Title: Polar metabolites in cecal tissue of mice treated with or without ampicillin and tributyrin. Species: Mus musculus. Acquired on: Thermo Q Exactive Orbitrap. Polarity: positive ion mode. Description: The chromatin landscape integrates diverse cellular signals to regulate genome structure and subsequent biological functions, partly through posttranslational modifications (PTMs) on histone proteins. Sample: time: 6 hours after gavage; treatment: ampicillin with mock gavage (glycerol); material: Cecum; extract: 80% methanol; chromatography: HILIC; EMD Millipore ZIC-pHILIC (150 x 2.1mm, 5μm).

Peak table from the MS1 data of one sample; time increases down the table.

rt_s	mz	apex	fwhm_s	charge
892	180.086	1.1e5	38	-
892	164.074	6.4e4	15	-
892	269.107	5.1e4	23	-
893	251.070	1.4e5	13	-
893	343.123	1.2e5	21	-
893	144.066	8.0e4	52	-
893	198.076	5.2e4	15	-
893	253.111	5.0e4	27	-
893	152.071	4.4e4	15	-
894	443.135	8.2e4	21	1
894	523.148	5.7e4	12	1
895	120.065	4.2e5	15	-
895	135.101	2.0e5	171	-
895	204.087	1.4e5	21	-
895	325.113	1.1e5	21	-
895	192.050	1.1e5	15	-
895	83.085	8.2e4	58	-
895	191.111	7.6e4	50	-
895	172.097	6.4e4	44	-
895	87.092	5.6e4	13	-
895	318.177	5.1e4	13	-
895	175.083	4.8e4	13	-
895	107.070	4.8e4	29	-
895	205.118	4.4e4	17	-
896	655.154	5.3e4	12	1
896	450.178	5.1e4	13	1
896	724.245	4.8e4	12	1
897	292.156	1.9e5	23	-
897	206.048	1.2e5	13	-
897	60.056	7.8e4	65	-
897	370.134	7.2e4	23	-
897	291.160	6.6e4	15	-
897	177.039	5.5e4	8	-
897	87.063	4.3e4	17	-
898	503.187	1.0e5	13	-
899	205.082	5.4e5	13	1
899	179.048	2.3e5	15	-
899	219.097	1.4e5	14	-
899	76.022	1.4e5	14	-
899	276.119	1.2e5	14	-
899	309.129	7.9e4	14	-
899	256.165	7.0e4	63	-
899	233.059	6.2e4	15	-
899	269.114	6.1e4	13	-
899	76.020	5.3e4	15	-
899	162.022	5.3e4	10	-
899	247.165	4.6e4	8	-
900	615.175	4.0e5	14	1
900	637.159	1.7e5	14	1
900	653.126	7.5e4	14	1
900	659.141	6.1e4	12	-
900	448.123	5.0e4	19	1
900	444.172	4.9e4	19	1
900	675.113	4.7e4	12	1
902	812.260	9.9e4	17	1
902	541.162	5.6e4	15	1
903	109.101	6.5e4	50	-
903	425.044	6.2e4	14	-
903	142.086	6.2e4	54	-
903	297.084	5.3e4	23	-
903	590.315	9.2e4	14	1
905	183.991	7.5e4	8	-
905	513.140	6.0e5	14	1
905	491.158	5.5e5	14	1
905	531.137	1.3e5	15	1
905	535.123	6.4e4	15	1
905	627.175	4.7e4	17	-
907	71.073	7.3e4	8	-
907	115.095	5.8e4	12	-
907	529.114	1.7e5	15	1
909	59.073	3.7e5	10	-
909	538.782	9.1e4	19	-
909	717.705	6.9e4	27	3
909	799.243	6.2e4	19	1
911	124.999	4.0e5	19	-
911	259.092	2.7e5	15	-
911	98.984	2.3e5	19	-
911	60.081	2.2e5	12	-
911	278.211	5.3e4	58	-
911	538.531	6.5e4	29	2
911	446.152	5.4e4	19	1
911	474.173	4.6e4	15	1
913	86.096	4.6e5	25	-
913	395.161	4.2e5	19	-
913	59.073	3.7e5	10	-
913	58.064	2.1e5	21	-
913	246.061	1.5e5	15	-
913	220.081	1.2e5	15	-
913	389.121	9.9e4	8	-
913	427.106	8.4e4	10	-
913	564.146	4.6e4	17	1
915	100.075	4.9e5	94	-
915	360.150	3.5e5	17	-
915	163.060	1.1e5	12	-
915	138.066	8.8e4	65	-
915	548.172	2.9e5	17	1
915	469.120	9.1e4	13	1
917	102.128	5.0e5	77	-
917	104.107	3.8e5	40	-
917	131.034	2.6e5	10	-
917	224.027	1.0e5	17	-
917	132.065	5.4e4	13	-
917	490.177	3.4e5	17	1
918	149.058	4.7e5	17	-
918	190.071	4.0e5	17	-
918	171.076	3.9e5	17	-
918	286.053	2.0e5	11	-
918	136.064	1.4e5	11	-
918	175.071	1.4e5	17	-
918	404.175	1.3e5	26	-
918	282.099	1.2e5	56	-
918	192.024	8.7e4	13	-
918	213.094	8.1e4	102	-
918	166.086	7.6e4	8	-
918	359.148	7.3e4	10	-
918	111.092	6.6e4	10	-
920	365.105	4.2e5	19	-
920	381.079	3.8e5	19	-
920	56.050	3.2e5	27	-
920	262.151	2.8e5	15	-
920	89.055	1.2e5	10	-
920	172.060	1.1e5	17	-
920	302.027	9.6e4	11	-
920	195.123	9.0e4	56	-
920	174.113	8.3e4	13	-
920	148.002	8.1e4	11	-
920	139.050	7.4e4	216	-
920	153.071	6.9e4	8	-
920	148.119	6.8e4	11	-
920	91.094	5.1e4	10	-
920	131.047	5.0e4	11	-
921	576.194	7.0e4	21	1
922	60.081	1.6e5	24	-
922	132.054	1.1e5	6	-
922	251.054	6.2e4	28	-
924	60.056	8.8e4	36	-
924	137.046	5.7e4	8	-
924	141.091	5.1e4	28	-
926	275.171	1.9e5	19	-
926	233.149	1.1e5	17	-
926	289.162	1.0e5	17	-
926	256.093	8.0e4	15	-
926	245.077	6.8e4	13	-
926	710.224	4.0e5	17	1
926	726.198	7.8e4	17	1
926	690.176	6.4e4	11	1
926	674.198	6.0e4	9	1
928	298.097	6.8e4	21	-
928	688.242	6.6e4	17	1
928	731.180	4.8e4	17	1
930	64.016	9.2e4	50	-
930	345.105	4.9e4	11	-
930	115.063	4.8e4	8	-
930	754.219	1.2e5	22	1
930	471.182	7.7e4	23	1
930	715.207	7.6e4	17	1
932	274.103	2.0e5	15	-
932	98.060	1.8e5	19	-
932	180.086	1.7e5	21	-
932	172.116	1.6e5	245	-
932	160.097	6.6e4	50	-
932	203.052	6.2e4	11	-
932	400.147	5.2e4	26	-
932	226.071	5.0e4	7	-
932	738.245	4.7e5	21	1
932	666.245	2.9e5	13	1
932	576.258	6.5e4	11	1
932	626.176	6.2e4	15	-
932	470.144	5.5e4	15	-
932	812.259	5.0e4	19	1
934	144.065	5.8e5	15	1
934	116.070	5.1e5	62	-
934	428.176	2.9e5	17	1
934	115.086	2.8e5	28	-
934	306.129	1.9e5	13	-
934	343.123	1.3e5	13	-
934	234.145	1.2e5	15	-
934	292.102	1.2e5	13	-
934	127.039	1.0e5	15	-
934	145.049	1.0e5	13	-
934	174.112	8.5e4	193	-
934	70.065	7.6e4	19	-
934	76.039	7.0e4	52	-
934	166.086	6.8e4	222	-
934	81.033	6.5e4	25	-
934	235.092	6.3e4	15	-
934	335.063	5.6e4	7	-
934	146.165	5.4e4	19	-
934	608.239	1.7e5	19	-
934	548.199	1.1e5	17	1
934	476.161	9.7e4	17	1
934	550.234	7.5e4	17	1
935	325.113	2.1e5	13	-
935	261.155	1.5e5	17	-
935	187.019	1.4e5	17	-
935	163.060	9.3e4	19	-
935	129.066	8.7e4	204	-
935	92.046	8.1e4	15	-
935	97.028	7.9e4	17	-
935	218.125	7.3e4	13	-
